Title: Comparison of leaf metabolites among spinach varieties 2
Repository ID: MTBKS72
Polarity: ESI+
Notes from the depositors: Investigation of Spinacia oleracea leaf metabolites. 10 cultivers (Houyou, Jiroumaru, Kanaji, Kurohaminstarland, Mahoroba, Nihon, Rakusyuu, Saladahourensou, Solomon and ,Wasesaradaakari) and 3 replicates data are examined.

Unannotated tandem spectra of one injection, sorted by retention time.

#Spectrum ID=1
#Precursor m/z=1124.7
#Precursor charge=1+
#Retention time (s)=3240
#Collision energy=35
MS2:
994.6/6%
995.6/6%
1038.6/3%
1065.6/64%
1066.6/100%
1095.7/3%
1096.7/4%
1105.6/14%
1106.6/22%

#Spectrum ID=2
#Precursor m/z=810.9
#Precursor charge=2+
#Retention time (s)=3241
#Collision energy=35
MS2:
665.8/11%
666.5/14%
680.1/79%
681.0/7%
722.7/15%
727.7/9%
736.3/100%
737.0/88%
788.1/35%
792.7/6%
793.5/14%
801.8/6%
1065.5/13%
1066.4/6%
1164.6/26%
1165.6/13%
1221.6/13%
1222.7/5%

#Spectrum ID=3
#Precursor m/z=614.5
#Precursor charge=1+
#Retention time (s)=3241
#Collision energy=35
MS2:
241.3/8%
333.1/8%
335.2/11%
337.4/13%
383.3/8%
475.5/7%
489.4/9%
503.5/24%
504.5/10%
517.3/7%
521.5/56%
522.5/25%
529.4/8%
539.5/31%
540.5/16%
577.5/8%
595.4/100%
596.6/57%

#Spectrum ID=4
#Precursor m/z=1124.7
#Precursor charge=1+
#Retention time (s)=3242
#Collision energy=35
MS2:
994.7/4%
995.7/7%
1038.6/4%
1065.6/54%
1066.6/100%
1096.7/3%
1105.8/14%
1106.7/24%

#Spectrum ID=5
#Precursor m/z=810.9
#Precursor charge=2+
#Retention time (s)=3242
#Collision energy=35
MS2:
665.9/9%
666.6/7%
680.1/56%
681.1/4%
722.4/9%
727.6/5%
736.6/100%
737.4/15%
787.9/9%
788.5/9%
793.2/4%
794.0/5%
994.4/5%
1065.6/7%
1164.5/16%
1165.5/10%
1221.6/5%
1222.5/5%

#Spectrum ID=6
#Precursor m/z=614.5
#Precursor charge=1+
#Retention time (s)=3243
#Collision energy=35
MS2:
335.3/9%
337.3/10%
341.4/6%
355.4/6%
489.4/10%
503.5/22%
504.5/13%
521.5/45%
522.5/26%
530.5/6%
539.4/33%
540.4/15%
543.5/8%
557.4/14%
577.5/10%
578.5/6%
595.5/100%
596.6/65%

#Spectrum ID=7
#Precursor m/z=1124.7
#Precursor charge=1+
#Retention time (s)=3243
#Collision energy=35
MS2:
994.7/4%
995.6/7%
1037.7/3%
1038.7/4%
1065.6/56%
1066.6/100%
1096.7/4%
1105.7/11%
1106.7/24%

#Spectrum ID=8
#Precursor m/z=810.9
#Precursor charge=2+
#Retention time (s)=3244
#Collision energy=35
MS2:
666.0/15%
679.8/28%
680.5/26%
722.6/14%
727.6/4%
736.5/100%
737.5/10%
787.8/10%
788.5/14%
793.2/6%
794.0/5%
801.8/5%
1065.4/5%
1066.4/5%
1164.6/19%
1165.7/10%
1221.5/7%
1222.7/5%

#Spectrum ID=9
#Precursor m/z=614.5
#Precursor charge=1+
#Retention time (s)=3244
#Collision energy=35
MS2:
333.3/8%
335.4/7%
337.3/13%
355.4/8%
475.4/10%
489.4/10%
490.4/7%
503.5/23%
504.5/17%
521.5/56%
522.5/28%
539.5/28%
540.5/17%
543.4/9%
557.5/10%
577.5/11%
595.5/100%
596.6/71%

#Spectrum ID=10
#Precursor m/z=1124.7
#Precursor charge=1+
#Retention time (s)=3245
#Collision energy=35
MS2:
994.6/7%
995.6/7%
1038.6/4%
1065.8/100%
1066.7/88%
1096.7/4%
1105.7/21%
1106.7/25%

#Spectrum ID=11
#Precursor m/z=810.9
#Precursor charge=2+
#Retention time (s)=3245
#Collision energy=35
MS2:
666.2/11%
680.1/48%
681.0/5%
722.3/5%
722.9/6%
727.9/6%
736.6/100%
737.4/11%
788.0/13%
788.7/11%
793.2/9%
794.0/4%
1065.4/6%
1066.6/4%
1164.5/15%
1165.6/8%
1221.5/7%
1222.6/4%

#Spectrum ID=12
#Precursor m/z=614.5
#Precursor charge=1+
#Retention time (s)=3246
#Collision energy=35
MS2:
241.2/8%
335.3/9%
337.4/9%
341.3/7%
489.4/9%
490.4/6%
503.4/18%
504.5/10%
517.4/9%
521.4/49%
522.5/25%
539.4/25%
540.5/15%
543.4/12%
557.4/12%
577.5/7%
595.5/100%
596.6/48%

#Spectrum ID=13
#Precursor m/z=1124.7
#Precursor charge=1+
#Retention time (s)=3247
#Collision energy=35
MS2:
994.6/7%
995.6/7%
1038.7/4%
1065.7/100%
1066.7/86%
1095.7/3%
1096.6/3%
1105.7/22%
1106.7/23%

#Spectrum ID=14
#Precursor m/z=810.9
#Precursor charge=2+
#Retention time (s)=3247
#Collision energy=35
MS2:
308.4/5%
666.1/22%
680.2/90%
722.7/21%
728.3/6%
736.4/100%
737.0/81%
788.1/29%
793.2/14%
801.7/5%
994.4/5%
1065.5/10%
1066.5/7%
1164.5/26%
1165.6/16%
1166.7/4%
1221.6/12%
1222.5/6%

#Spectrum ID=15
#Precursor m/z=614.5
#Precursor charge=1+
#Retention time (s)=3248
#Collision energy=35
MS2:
337.3/10%
338.6/9%
415.4/9%
461.4/9%
489.5/11%
503.5/24%
504.6/23%
521.4/58%
522.4/46%
529.5/9%
531.6/9%
539.4/37%
540.6/37%
557.6/10%
558.6/11%
578.6/9%
595.5/100%
596.5/98%

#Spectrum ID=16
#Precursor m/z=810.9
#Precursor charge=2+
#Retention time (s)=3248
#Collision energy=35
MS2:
666.1/29%
680.1/85%
680.9/8%
722.7/22%
728.0/9%
736.3/97%
737.0/100%
788.2/33%
789.1/8%
793.6/13%
801.7/9%
994.5/10%
1065.5/19%
1066.6/7%
1164.5/35%
1165.6/15%
1221.7/11%
1222.6/8%

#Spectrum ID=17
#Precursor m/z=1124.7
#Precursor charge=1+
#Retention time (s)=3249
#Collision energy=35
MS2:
994.6/7%
995.6/6%
1037.7/3%
1038.8/4%
1065.7/88%
1066.6/100%
1096.7/3%
1105.7/20%
1106.7/25%

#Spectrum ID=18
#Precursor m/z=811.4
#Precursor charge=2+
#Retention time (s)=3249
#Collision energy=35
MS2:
666.2/11%
680.1/50%
681.0/12%
722.4/7%
723.1/8%
727.8/6%
736.7/100%
737.5/17%
788.1/17%
793.2/6%
794.1/6%
801.8/9%
1065.5/6%
1066.6/5%
1164.5/13%
1165.5/10%
1221.6/5%
1222.5/4%

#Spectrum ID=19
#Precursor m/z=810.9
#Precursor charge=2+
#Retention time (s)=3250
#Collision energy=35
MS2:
538.4/4%
666.1/21%
680.1/78%
680.9/8%
722.7/17%
727.8/11%
736.4/100%
737.0/75%
788.1/28%
789.0/3%
793.3/13%
994.5/7%
1065.5/14%
1066.5/7%
1164.6/28%
1165.6/13%
1221.6/10%
1222.7/6%

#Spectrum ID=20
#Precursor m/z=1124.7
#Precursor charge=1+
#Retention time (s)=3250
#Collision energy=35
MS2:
863.5/3%
994.6/6%
995.7/8%
1037.7/5%
1038.7/4%
1065.7/100%
1066.6/100%
1095.7/3%
1096.6/3%
1105.7/24%
1106.7/27%

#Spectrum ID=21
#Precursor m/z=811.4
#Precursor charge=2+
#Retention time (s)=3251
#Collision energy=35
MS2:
666.5/12%
680.2/60%
681.0/11%
722.7/16%
736.3/43%
737.2/100%
788.3/23%
789.1/11%
793.4/6%
794.1/8%
801.7/6%
1065.5/8%
1066.4/7%
1164.5/14%
1165.5/15%
1166.5/7%
1221.6/6%
1222.6/6%

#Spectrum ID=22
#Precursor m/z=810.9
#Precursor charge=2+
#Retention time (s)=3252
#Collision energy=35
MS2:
666.1/21%
680.1/75%
681.0/11%
722.6/21%
727.6/5%
736.4/100%
737.0/67%
788.2/29%
793.2/14%
793.8/5%
801.7/8%
994.5/6%
1065.5/11%
1066.4/5%
1164.6/28%
1165.6/15%
1221.5/12%
1222.7/7%

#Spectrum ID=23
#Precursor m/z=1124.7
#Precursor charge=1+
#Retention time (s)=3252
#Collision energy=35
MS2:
994.6/8%
995.8/7%
1038.7/5%
1065.7/100%
1066.7/100%
1095.7/4%
1096.7/4%
1105.7/22%
1106.7/30%

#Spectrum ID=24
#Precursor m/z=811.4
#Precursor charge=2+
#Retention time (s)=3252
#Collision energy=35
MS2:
665.8/8%
666.5/16%
680.1/63%
680.9/16%
722.7/18%
727.7/6%
736.4/60%
737.0/100%
788.1/22%
789.0/9%
793.8/14%
801.8/9%
1065.5/9%
1066.5/5%
1164.6/17%
1165.6/19%
1221.6/7%
1222.6/7%

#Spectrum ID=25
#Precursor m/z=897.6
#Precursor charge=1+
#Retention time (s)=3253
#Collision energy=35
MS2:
283.3/38%
303.0/34%
366.2/30%
460.4/25%
477.6/39%
589.8/40%
681.5/37%
686.5/36%
708.0/24%
734.5/16%
738.6/73%
752.0/43%
784.5/100%
798.0/65%
813.4/21%
840.4/24%
869.5/40%
898.0/25%

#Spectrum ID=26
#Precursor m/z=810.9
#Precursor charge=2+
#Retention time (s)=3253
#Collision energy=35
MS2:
666.1/14%
680.1/50%
680.9/5%
722.4/9%
723.1/8%
727.7/4%
736.6/100%
737.5/9%
787.9/9%
788.6/8%
793.2/6%
794.0/4%
1065.5/8%
1066.5/5%
1164.5/15%
1165.5/9%
1221.6/7%
1222.6/4%

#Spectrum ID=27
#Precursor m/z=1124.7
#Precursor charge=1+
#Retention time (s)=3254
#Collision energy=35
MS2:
994.6/5%
995.6/7%
1038.7/4%
1065.6/78%
1066.6/100%
1095.6/3%
1096.7/4%
1105.6/18%
1106.6/25%

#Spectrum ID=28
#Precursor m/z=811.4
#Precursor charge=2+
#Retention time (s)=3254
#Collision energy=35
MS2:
665.8/4%
666.6/7%
680.2/39%
681.1/11%
722.8/13%
723.6/5%
727.8/7%
736.7/100%
737.6/20%
788.3/13%
789.1/6%
793.7/7%
802.0/7%
1065.5/7%
1164.5/9%
1165.5/15%
1221.6/5%
1222.7/5%

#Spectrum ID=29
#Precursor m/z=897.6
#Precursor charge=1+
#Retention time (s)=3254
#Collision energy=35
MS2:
418.3/43%
483.4/38%
490.3/41%
524.5/50%
525.3/84%
601.9/62%
635.3/54%
726.3/52%
739.3/36%
740.3/59%
786.7/49%
811.6/100%
863.0/54%

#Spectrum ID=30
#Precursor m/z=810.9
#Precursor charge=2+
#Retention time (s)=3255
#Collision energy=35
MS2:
666.1/11%
680.1/53%
680.9/3%
722.8/15%
727.7/4%
736.6/100%
737.5/6%
787.8/9%
788.5/12%
793.7/8%
801.7/4%
994.5/4%
1065.5/8%
1164.4/17%
1165.5/10%
1221.6/6%
1222.6/4%

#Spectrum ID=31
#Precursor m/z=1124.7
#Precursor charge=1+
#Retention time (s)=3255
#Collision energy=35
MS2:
994.7/5%
995.7/7%
1038.7/3%
1065.7/65%
1066.6/100%
1096.8/4%
1105.6/13%
1106.7/25%

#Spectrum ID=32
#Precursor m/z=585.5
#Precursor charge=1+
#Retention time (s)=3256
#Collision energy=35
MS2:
213.2/6%
309.2/7%
335.2/6%
355.4/6%
395.4/6%
405.5/5%
461.3/8%
475.4/20%
487.5/6%
489.4/7%
493.4/62%
501.4/9%
511.4/24%
515.5/8%
529.4/5%
531.6/6%
549.4/9%
567.5/100%

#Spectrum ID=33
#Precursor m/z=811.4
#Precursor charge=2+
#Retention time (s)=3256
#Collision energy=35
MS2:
666.2/16%
680.2/50%
681.1/9%
722.4/6%
723.2/8%
727.9/5%
736.7/100%
737.5/18%
788.2/18%
789.1/7%
793.3/6%
802.2/7%
1065.6/7%
1066.5/5%
1164.6/13%
1165.6/12%
1221.6/5%
1222.6/6%

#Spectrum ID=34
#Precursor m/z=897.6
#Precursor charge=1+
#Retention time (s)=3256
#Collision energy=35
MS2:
289.3/46%
403.0/41%
427.4/29%
654.3/42%
655.2/35%
688.6/24%
740.5/10%
783.5/41%
829.5/41%
846.9/20%
851.7/67%
869.8/54%
878.5/100%
897.8/31%

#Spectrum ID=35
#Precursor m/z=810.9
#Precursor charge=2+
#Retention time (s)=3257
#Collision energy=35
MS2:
665.8/8%
666.5/4%
680.1/50%
681.0/6%
722.6/10%
727.6/4%
736.6/100%
737.5/8%
788.1/18%
793.2/7%
801.7/3%
994.5/4%
1065.5/6%
1066.6/3%
1164.6/20%
1165.5/9%
1221.6/7%
1222.7/4%

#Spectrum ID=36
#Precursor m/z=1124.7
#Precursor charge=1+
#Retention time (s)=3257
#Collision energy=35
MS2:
994.6/8%
995.6/6%
1037.6/3%
1038.6/4%
1065.7/100%
1066.6/89%
1095.7/3%
1096.6/4%
1105.7/21%
1106.7/24%

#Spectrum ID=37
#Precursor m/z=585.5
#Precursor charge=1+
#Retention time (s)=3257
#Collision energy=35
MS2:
213.3/5%
335.4/6%
337.3/6%
369.3/5%
395.4/5%
457.5/6%
461.4/9%
473.4/5%
475.5/20%
487.5/7%
493.6/47%
501.4/6%
511.4/27%
515.5/6%
527.5/6%
529.4/8%
549.5/7%
567.4/100%

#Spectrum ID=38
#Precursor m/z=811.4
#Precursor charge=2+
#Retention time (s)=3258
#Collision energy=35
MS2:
666.1/16%
680.1/63%
681.1/10%
722.7/22%
723.6/5%
736.3/63%
737.1/100%
788.2/28%
793.7/10%
801.7/9%
994.5/6%
1065.5/8%
1066.4/6%
1164.5/21%
1165.5/13%
1166.6/5%
1221.6/7%
1222.6/8%

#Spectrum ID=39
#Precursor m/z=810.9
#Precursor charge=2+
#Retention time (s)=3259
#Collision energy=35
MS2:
666.1/21%
680.0/71%
680.9/6%
722.6/25%
728.0/8%
736.4/100%
737.1/64%
788.2/26%
788.9/6%
793.2/15%
794.0/6%
994.4/5%
1065.5/12%
1066.5/6%
1164.6/26%
1165.6/15%
1221.6/10%
1222.7/7%

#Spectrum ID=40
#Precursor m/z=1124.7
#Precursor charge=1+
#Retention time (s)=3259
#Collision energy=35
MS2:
994.6/4%
995.6/6%
1038.8/4%
1065.7/49%
1066.6/100%
1096.7/4%
1105.7/11%
1106.7/27%

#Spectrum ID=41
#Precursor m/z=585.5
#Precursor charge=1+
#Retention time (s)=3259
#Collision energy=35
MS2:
187.2/5%
283.4/5%
309.3/5%
337.4/5%
355.4/7%
395.5/6%
409.4/5%
461.4/9%
473.5/6%
475.6/23%
487.5/8%
489.3/7%
493.5/58%
501.4/8%
511.4/19%
529.5/8%
549.4/13%
567.5/100%

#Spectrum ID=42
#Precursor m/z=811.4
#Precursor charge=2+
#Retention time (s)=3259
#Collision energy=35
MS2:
666.3/12%
667.0/5%
680.2/47%
681.0/15%
723.1/13%
727.8/6%
728.6/5%
736.8/100%
737.5/39%
788.3/13%
789.0/9%
793.6/9%
802.2/6%
1066.5/7%
1164.4/8%
1165.5/14%
1166.5/6%
1222.6/8%

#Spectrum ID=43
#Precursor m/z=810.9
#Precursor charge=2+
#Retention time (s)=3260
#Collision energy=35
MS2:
665.8/6%
666.4/6%
680.1/56%
722.7/11%
728.0/4%
736.6/100%
737.5/11%
787.8/11%
788.6/9%
793.6/6%
801.8/5%
994.5/4%
1065.5/8%
1066.5/4%
1164.6/18%
1165.6/8%
1221.6/7%
1222.6/4%

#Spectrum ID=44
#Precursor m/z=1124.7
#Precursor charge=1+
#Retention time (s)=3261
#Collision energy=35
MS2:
994.6/4%
995.8/8%
1065.7/68%
1066.7/100%
1096.7/4%
1105.7/16%
1106.7/26%

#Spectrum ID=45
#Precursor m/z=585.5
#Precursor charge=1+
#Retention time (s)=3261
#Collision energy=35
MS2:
213.2/6%
227.3/6%
309.4/6%
323.3/7%
337.5/5%
381.4/6%
395.3/7%
443.4/6%
473.5/5%
475.4/18%
487.5/9%
489.5/8%
493.5/56%
501.3/6%
511.5/20%
529.4/8%
549.5/5%
567.4/100%

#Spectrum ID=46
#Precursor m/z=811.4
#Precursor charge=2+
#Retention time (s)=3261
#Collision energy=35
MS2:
665.9/9%
666.5/9%
680.2/65%
681.0/14%
722.7/18%
728.0/6%
736.4/70%
737.0/100%
788.2/26%
793.3/10%
794.1/7%
801.8/9%
994.5/5%
1065.5/11%
1164.6/24%
1165.6/15%
1221.6/9%
1222.5/8%

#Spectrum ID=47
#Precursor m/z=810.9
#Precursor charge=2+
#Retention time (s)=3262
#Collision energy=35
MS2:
666.1/29%
680.1/66%
680.9/6%
722.6/17%
727.8/8%
736.3/100%
737.1/70%
788.1/24%
793.2/8%
794.0/7%
801.8/6%
994.5/5%
1065.5/13%
1066.5/6%
1164.5/22%
1165.6/15%
1221.5/9%
1222.6/6%

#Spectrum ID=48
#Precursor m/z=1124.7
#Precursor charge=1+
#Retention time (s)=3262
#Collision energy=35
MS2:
994.6/7%
995.6/8%
1038.6/4%
1065.7/92%
1066.7/100%
1095.6/3%
1096.7/4%
1105.7/20%
1106.6/26%

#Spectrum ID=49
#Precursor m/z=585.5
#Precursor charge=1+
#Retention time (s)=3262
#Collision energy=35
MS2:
231.3/5%
309.3/5%
327.3/5%
335.4/5%
337.3/5%
395.3/6%
447.5/5%
461.4/8%
473.4/7%
475.6/22%
487.4/8%
493.4/57%
501.5/7%
511.5/19%
515.5/6%
529.5/10%
549.4/12%
567.4/100%

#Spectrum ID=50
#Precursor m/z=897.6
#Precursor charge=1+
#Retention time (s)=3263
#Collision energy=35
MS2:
355.3/39%
378.3/15%
480.6/38%
492.6/30%
523.7/66%
549.0/15%
603.0/55%
613.5/24%
655.4/30%
681.3/14%
758.8/31%
785.4/16%
795.9/45%
811.5/62%
879.7/100%

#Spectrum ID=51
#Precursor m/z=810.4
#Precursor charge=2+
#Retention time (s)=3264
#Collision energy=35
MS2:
666.1/14%
679.9/34%
680.5/23%
722.7/13%
728.1/5%
736.6/100%
737.4/7%
788.2/19%
793.6/9%
801.8/4%
994.4/5%
1065.5/9%
1164.5/17%
1165.5/8%
1221.6/8%
1222.6/3%

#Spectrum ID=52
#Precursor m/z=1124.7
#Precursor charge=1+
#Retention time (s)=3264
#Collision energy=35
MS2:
994.6/5%
995.6/6%
1038.7/4%
1065.7/52%
1066.6/100%
1096.7/5%
1105.8/13%
1106.7/24%

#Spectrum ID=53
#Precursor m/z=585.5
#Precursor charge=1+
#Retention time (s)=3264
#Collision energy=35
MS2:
185.2/6%
309.3/7%
335.4/6%
337.4/7%
355.4/5%
395.4/6%
457.4/6%
461.4/11%
473.5/7%
475.4/21%
493.5/54%
497.4/6%
501.5/8%
511.5/23%
515.5/10%
529.4/7%
549.4/7%
567.4/100%

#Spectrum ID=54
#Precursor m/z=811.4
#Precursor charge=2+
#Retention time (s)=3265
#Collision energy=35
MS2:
666.2/14%
679.8/19%
680.5/48%
722.9/18%
727.9/5%
736.7/100%
737.5/30%
787.9/7%
788.5/18%
793.6/6%
794.3/5%
801.9/9%
1065.5/7%
1066.5/6%
1164.5/18%
1165.6/15%
1221.6/5%
1222.5/6%

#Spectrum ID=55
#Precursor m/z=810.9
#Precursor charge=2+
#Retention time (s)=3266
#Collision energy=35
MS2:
308.3/6%
666.1/19%
679.9/59%
680.5/47%
722.6/22%
727.6/9%
736.3/91%
737.0/100%
788.1/32%
792.9/5%
793.6/16%
801.7/9%
1065.5/16%
1066.4/7%
1164.5/32%
1165.6/14%
1221.6/11%
1222.6/6%

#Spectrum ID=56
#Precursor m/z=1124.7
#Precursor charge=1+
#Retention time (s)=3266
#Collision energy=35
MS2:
995.7/6%
1038.6/3%
1065.7/35%
1066.6/100%
1067.6/3%
1096.7/4%
1105.9/10%
1106.7/22%

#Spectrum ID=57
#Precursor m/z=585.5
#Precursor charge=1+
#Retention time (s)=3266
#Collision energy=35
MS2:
259.2/5%
309.3/7%
331.3/6%
337.3/8%
419.4/5%
447.4/5%
461.4/10%
463.4/5%
473.5/7%
475.5/30%
487.5/12%
493.5/71%
501.4/10%
511.5/27%
515.5/12%
529.4/8%
549.5/9%
567.4/100%

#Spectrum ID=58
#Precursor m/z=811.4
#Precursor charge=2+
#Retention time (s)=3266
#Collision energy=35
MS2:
666.2/15%
680.0/26%
680.6/42%
722.7/12%
727.8/8%
736.7/100%
737.5/32%
788.2/17%
788.9/7%
793.3/5%
794.1/8%
802.0/8%
1065.6/6%
1066.6/7%
1164.5/10%
1165.6/17%
1166.7/7%
1222.5/5%

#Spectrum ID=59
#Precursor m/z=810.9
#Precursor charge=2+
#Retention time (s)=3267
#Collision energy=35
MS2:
666.1/23%
679.8/46%
680.5/51%
722.7/21%
727.6/6%
736.3/100%
737.0/80%
788.0/21%
788.6/16%
793.6/18%
801.8/7%
994.5/8%
1065.4/13%
1066.5/6%
1164.5/32%
1165.5/15%
1221.5/11%
1222.6/8%

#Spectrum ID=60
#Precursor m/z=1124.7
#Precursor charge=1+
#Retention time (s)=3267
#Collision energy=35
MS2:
864.6/3%
994.5/4%
995.7/7%
1038.7/4%
1065.7/55%
1066.6/100%
1096.7/4%
1105.6/10%
1106.6/26%
